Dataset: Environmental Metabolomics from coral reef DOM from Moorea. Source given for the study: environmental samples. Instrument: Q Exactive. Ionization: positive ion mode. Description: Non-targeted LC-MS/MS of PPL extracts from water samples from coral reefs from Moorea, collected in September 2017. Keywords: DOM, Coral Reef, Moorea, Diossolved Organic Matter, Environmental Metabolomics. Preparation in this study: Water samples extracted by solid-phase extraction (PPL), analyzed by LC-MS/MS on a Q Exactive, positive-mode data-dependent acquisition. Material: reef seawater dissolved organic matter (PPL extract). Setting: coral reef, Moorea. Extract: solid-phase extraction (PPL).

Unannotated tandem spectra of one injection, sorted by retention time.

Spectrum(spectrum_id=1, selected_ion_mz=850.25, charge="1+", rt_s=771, Mz=np.array([91.0575,149.0452,167.0558,223.0639,225.0432,239.0949,268.9796,281.0507,285.0096,297.0820,299.0619,303.0209,341.0167,344.9778,355.0705,359.0296,371.0620,371.1024,373.0809,415.0378,429.0896,837.7023]), h=np.array([5513,467,2827,1868,1670,1051,323,1074,4565,460,5850,322,372,363,10000,5039,375,2426,1087,332,2598,289]))

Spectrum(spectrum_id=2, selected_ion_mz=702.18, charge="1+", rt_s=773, Mz=np.array([91.0575,149.0451,156.1752,167.0556,221.0838,223.0636,225.0434,226.9519,227.2013,237.0792,239.0959,281.0505,299.0614,344.9765,355.0705,359.0294,415.0375,445.0841,460.9520,475.0044,478.9633,549.0248]), h=np.array([10000,3511,1786,8276,1525,1372,2013,2546,2427,4658,5908,1407,9434,5044,2305,4595,6597,3342,4719,2220,2390,2661]))

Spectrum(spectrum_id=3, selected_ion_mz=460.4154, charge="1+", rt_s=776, Mz=np.array([81.0701,91.0543,93.0700,95.0855,107.0856,110.0966,119.0857,121.1011,125.0965,136.1123,138.1279,151.1120,168.1385,428.3881]), h=np.array([482,2479,4443,528,431,406,9126,359,401,10000,541,3574,4744,1388]))

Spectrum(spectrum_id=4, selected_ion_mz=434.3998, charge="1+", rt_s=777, Mz=np.array([91.0543,93.0700,95.0856,109.0648,110.0965,117.0697,119.0856,136.1122,138.1275,151.1119,168.1384,284.2943,402.3726]), h=np.array([2206,3296,454,215,386,208,8501,10000,452,3757,4329,1038,545]))

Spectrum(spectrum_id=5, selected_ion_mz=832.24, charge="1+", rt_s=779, Mz=np.array([91.0575,114.0734,149.0451,167.0556,221.0840,225.0433,227.0220,239.0952,268.9793,281.0513,283.0304,285.0098,299.0614,303.0208,344.9777,355.0704,359.0294,373.0810,415.0389,418.9943,429.0872,447.3450]), h=np.array([6460,464,1816,3591,1865,2426,275,5669,827,1205,597,4973,9771,521,1566,10000,3364,1226,1095,1010,680,258]))

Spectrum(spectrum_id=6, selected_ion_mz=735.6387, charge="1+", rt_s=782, Mz=np.array([82.0031,90.9767,158.9646,226.9527,320.1569,343.4113,454.3661,615.4490,629.8307,735.6385]), h=np.array([61,83,88,144,65,77,2113,96,73,10000]))

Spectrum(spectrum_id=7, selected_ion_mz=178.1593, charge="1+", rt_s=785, Mz=np.array([88.0217,88.9524,91.0542,111.9683,119.0494,129.9789,135.9264,149.1202,153.9364,154.9373,178.1593]), h=np.array([380,64,272,246,1105,79,72,590,98,192,10000]))

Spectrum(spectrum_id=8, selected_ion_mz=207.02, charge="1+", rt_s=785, Mz=np.array([115.9642,116.9720,133.9748,156.9908,165.9912,184.0018,207.0179]), h=np.array([10000,592,2910,741,756,1206,206]))

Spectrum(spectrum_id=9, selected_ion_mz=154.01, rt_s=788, Mz=np.array([84.9599,89.0021,89.9509,90.0008,90.9477,98.0075,99.0061,99.9871,101.0114,102.9703,112.9668,112.9783,113.0168,113.9639,117.9599,117.9977,119.9573,130.9776,130.9891,137.9677,141.9588,148.9772]), h=np.array([10000,4099,1008,7349,842,1248,2277,1497,6846,1875,7974,1512,2146,2974,994,942,1459,2861,1360,1001,1593,1179]))

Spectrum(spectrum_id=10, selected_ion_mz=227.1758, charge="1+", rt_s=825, Mz=np.array([81.0700,90.9767,93.0701,95.0855,100.1122,107.0857,121.1013,135.0807,139.0757,149.0600,149.0963,163.1120,167.0707,167.1069,181.0860,181.1225,185.9278,203.9387,208.9434,209.0808,209.1656,227.1760]), h=np.array([1051,850,1376,858,10000,1373,1753,1483,825,771,1146,973,2123,869,872,877,1100,1764,1279,823,4146,7886]))
